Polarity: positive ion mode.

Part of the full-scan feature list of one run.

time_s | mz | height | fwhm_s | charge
905 | 520.485 | 2.9e1 | 15 | -
905 | 539.190 | 2.9e1 | 5 | -
905 | 526.529 | 2.0e1 | 7 | -
905 | 588.551 | 1.7e1 | 6 | -
905 | 247.874 | 1.6e1 | 3 | -
905 | 523.504 | 1.5e1 | 7 | -
905 | 624.657 | 1.5e1 | 4 | -
905 | 137.966 | 1.4e1 | 5 | -
905 | 525.542 | 1.2e1 | 3 | -
905 | 603.573 | 1.1e1 | 6 | -
905 | 682.147 | 1.1e1 | 5 | -
905 | 456.474 | 7.1e0 | 4 | -
905 | 606.595 | 2.3e1 | 4 | -
905 | 313.911 | 1.8e1 | 3 | -
905 | 427.311 | 7.6e0 | 3 | -
906 | 138.981 | 3.3e1 | 6 | -
906 | 636.635 | 2.6e1 | 8 | -
906 | 508.255 | 2.1e1 | 5 | -
906 | 600.545 | 1.1e1 | 3 | -
906 | 142.995 | 3.6e1 | 7 | -
906 | 538.521 | 3.1e1 | 5 | -
906 | 117.963 | 3.1e1 | 18 | -
906 | 100.956 | 2.5e1 | 13 | -
906 | 630.598 | 1.9e1 | 4 | -
906 | 553.541 | 1.4e1 | 7 | -
906 | 623.620 | 1.3e1 | 4 | -
906 | 215.894 | 9.1e0 | 4 | -
907 | 284.912 | 4.8e1 | 17 | -
907 | 606.580 | 2.9e1 | 5 | -
907 | 581.581 | 1.9e1 | 5 | -
907 | 586.519 | 1.3e1 | 5 | -
907 | 102.507 | 1.1e1 | 5 | -
907 | 109.519 | 1.0e1 | 5 | -
907 | 145.956 | 4.4e1 | 23 | -
907 | 241.885 | 2.0e1 | 6 | -
907 | 514.516 | 7.1e0 | 6 | -
908 | 616.562 | 3.0e1 | 5 | -
908 | 467.287 | 2.9e1 | 3 | -
908 | 247.884 | 1.2e1 | 5 | -
908 | 466.274 | 7.3e0 | 4 | -
908 | 136.021 | 7.1e0 | 3 | -
908 | 245.882 | 4.9e1 | 21 | -
908 | 110.018 | 3.5e1 | 10 | -
908 | 624.637 | 2.4e1 | 5 | -
908 | 146.976 | 2.3e1 | 5 | -
908 | 311.250 | 1.7e1 | 4 | -
908 | 113.518 | 1.6e1 | 4 | -
908 | 676.652 | 1.4e1 | 4 | -
908 | 554.407 | 1.3e1 | 4 | -
909 | 482.465 | 1.7e1 | 5 | -
909 | 246.881 | 1.4e1 | 5 | -
909 | 207.020 | 1.2e1 | 4 | -
909 | 718.706 | 7.5e0 | 5 | -
909 | 540.550 | 2.8e1 | 3 | -
909 | 660.635 | 2.1e1 | 6 | -
909 | 256.921 | 2.1e1 | 3 | -
909 | 539.197 | 2.0e1 | 8 | 3
909 | 658.618 | 1.9e1 | 3 | -
909 | 584.614 | 1.3e1 | 3 | -
909 | 687.131 | 1.2e1 | 4 | -
910 | 526.520 | 2.2e1 | 4 | -
910 | 506.471 | 2.0e1 | 5 | -
910 | 103.958 | 1.8e1 | 9 | -
910 | 125.975 | 1.7e1 | 12 | -
910 | 137.963 | 1.5e1 | 4 | -
910 | 609.597 | 1.4e1 | 4 | -
910 | 187.983 | 1.3e1 | 4 | -
910 | 598.631 | 1.0e1 | 5 | -
910 | 101.508 | 4.1e1 | 44 | -
910 | 582.589 | 2.9e1 | 5 | -
910 | 201.979 | 9.1e0 | 4 | -
911 | 524.516 | 3.2e1 | 12 | -
911 | 634.635 | 2.5e1 | 6 | -
911 | 182.189 | 2.0e1 | 13 | -
911 | 621.616 | 2.0e1 | 3 | -
911 | 591.581 | 1.6e1 | 3 | -
911 | 453.787 | 4.1e1 | 13 | -
911 | 564.541 | 3.8e1 | 4 | -
911 | 522.506 | 3.6e1 | 7 | -
911 | 508.484 | 3.3e1 | 10 | -
911 | 560.521 | 2.6e1 | 10 | -
911 | 535.501 | 2.1e1 | 5 | -
911 | 580.219 | 2.1e1 | 4 | -
911 | 565.553 | 1.9e1 | 6 | -
911 | 652.663 | 1.5e1 | 6 | -
911 | 530.473 | 1.1e1 | 2 | -
912 | 539.523 | 1.9e1 | 5 | -
912 | 527.529 | 1.5e1 | 5 | -
912 | 154.970 | 1.4e1 | 7 | -
912 | 549.509 | 1.4e1 | 4 | -
912 | 577.398 | 7.7e0 | 3 | -
912 | 589.536 | 2.0e1 | 5 | -
912 | 111.278 | 1.5e1 | 9 | -
913 | 510.491 | 3.9e1 | 7 | -
913 | 594.588 | 3.2e1 | 12 | -
913 | 576.551 | 3.1e1 | 7 | -
913 | 636.641 | 3.0e1 | 5 | -
913 | 578.549 | 3.0e1 | 4 | -
913 | 648.640 | 1.8e1 | 3 | -
913 | 569.582 | 1.1e1 | 2 | -
913 | 590.563 | 2.9e1 | 5 | -
913 | 509.483 | 2.1e1 | 3 | -
913 | 663.647 | 1.0e1 | 6 | -
914 | 538.535 | 3.5e1 | 5 | -
914 | 498.510 | 2.0e1 | 6 | -
914 | 676.664 | 1.5e1 | 6 | -
914 | 563.539 | 1.4e1 | 7 | -
914 | 581.578 | 1.4e1 | 3 | -
914 | 568.565 | 2.7e1 | 3 | -
914 | 603.561 | 1.9e1 | 5 | -
914 | 927.229 | 1.7e1 | 9 | -
915 | 165.993 | 5.1e1 | 17 | -
915 | 223.989 | 4.9e1 | 21 | -
915 | 567.552 | 2.0e1 | 4 | -
915 | 715.179 | 1.7e1 | 4 | -
915 | 101.968 | 1.4e1 | 8 | -
915 | 544.472 | 1.2e1 | 4 | -
915 | 101.010 | 3.9e1 | 40 | -
915 | 114.013 | 2.9e1 | 6 | -
915 | 110.021 | 2.5e1 | 9 | -
915 | 369.297 | 1.6e1 | 5 | -
915 | 654.613 | 1.5e1 | 3 | -
916 | 536.513 | 4.3e1 | 10 | -
916 | 182.192 | 1.9e1 | 9 | -
916 | 553.560 | 1.5e1 | 3 | -
916 | 554.547 | 3.1e1 | 4 | -
916 | 518.482 | 2.9e1 | 4 | -
916 | 467.280 | 2.6e1 | 5 | -
916 | 241.885 | 2.2e1 | 5 | -
917 | 538.523 | 4.2e1 | 6 | -
917 | 632.600 | 3.3e1 | 6 | -
917 | 591.262 | 2.4e1 | 3 | -
917 | 602.564 | 2.2e1 | 5 | -
917 | 302.989 | 1.7e1 | 8 | -
917 | 656.608 | 1.6e1 | 6 | -
917 | 691.671 | 9.4e0 | 4 | -
917 | 550.527 | 4.1e1 | 7 | -
917 | 546.497 | 2.9e1 | 22 | -
917 | 103.957 | 1.7e1 | 6 | -
917 | 614.563 | 1.6e1 | 5 | -
917 | 525.520 | 1.6e1 | 4 | -
918 | 580.578 | 3.5e1 | 7 | -
918 | 662.644 | 2.5e1 | 3 | -
918 | 117.961 | 2.3e1 | 7 | -
918 | 521.487 | 2.2e1 | 5 | -
918 | 313.907 | 2.0e1 | 5 | -
918 | 100.962 | 2.0e1 | 4 | -
918 | 102.510 | 1.3e1 | 4 | -
918 | 765.492 | 9.1e0 | 3 | -
919 | 606.586 | 4.3e1 | 12 | -
919 | 588.543 | 2.6e1 | 4 | -
919 | 589.227 | 2.3e1 | 4 | 1
919 | 664.674 | 2.2e1 | 7 | -
919 | 167.992 | 1.8e1 | 5 | -
919 | 483.459 | 1.4e1 | 4 | -
919 | 579.557 | 2.4e1 | 9 | -
919 | 565.557 | 1.8e1 | 4 | -
919 | 314.910 | 8.8e0 | 5 | -
920 | 590.551 | 3.8e1 | 9 | 1
920 | 534.502 | 3.3e1 | 6 | -
920 | 114.017 | 2.8e1 | 24 | -
920 | 494.466 | 2.2e1 | 3 | -
920 | 566.568 | 4.7e1 | 8 | -
920 | 636.625 | 3.1e1 | 3 | -
920 | 624.641 | 3.0e1 | 6 | -
920 | 546.485 | 2.5e1 | 3 | -
920 | 644.610 | 2.4e1 | 4 | -
920 | 630.582 | 2.4e1 | 4 | -
920 | 633.614 | 1.8e1 | 7 | -
920 | 112.086 | 1.7e1 | 4 | -
920 | 601.531 | 1.3e1 | 4 | -
920 | 136.023 | 1.2e1 | 4 | -
920 | 201.975 | 1.1e1 | 7 | -
920 | 112.968 | 1.1e1 | 7 | -
920 | 663.456 | 8.1e0 | 5 | -
921 | 592.583 | 4.2e1 | 4 | -
921 | 560.507 | 3.0e1 | 7 | -
921 | 508.494 | 3.0e1 | 3 | -
921 | 156.990 | 2.0e1 | 9 | -
921 | 182.188 | 1.3e1 | 4 | -
921 | 521.474 | 1.0e1 | 4 | -
921 | 522.498 | 3.6e1 | 13 | -
921 | 524.513 | 3.6e1 | 12 | -
921 | 496.481 | 2.9e1 | 4 | -
921 | 592.282 | 1.5e1 | 3 | -
921 | 102.092 | 1.1e1 | 6 | -
921 | 613.534 | 1.1e1 | 4 | -
922 | 568.584 | 3.3e1 | 6 | -
922 | 565.545 | 2.5e1 | 6 | -
922 | 607.594 | 2.0e1 | 9 | -
922 | 628.573 | 1.9e1 | 5 | -
922 | 702.651 | 1.7e1 | 4 | -
922 | 928.231 | 1.6e1 | 3 | -
922 | 527.528 | 1.4e1 | 5 | -
922 | 284.910 | 4.3e1 | 19 | -
922 | 548.513 | 4.1e1 | 9 | -
922 | 506.474 | 2.9e1 | 5 | -
922 | 650.646 | 2.8e1 | 6 | -
922 | 537.504 | 2.3e1 | 4 | -
922 | 598.517 | 2.2e1 | 4 | -
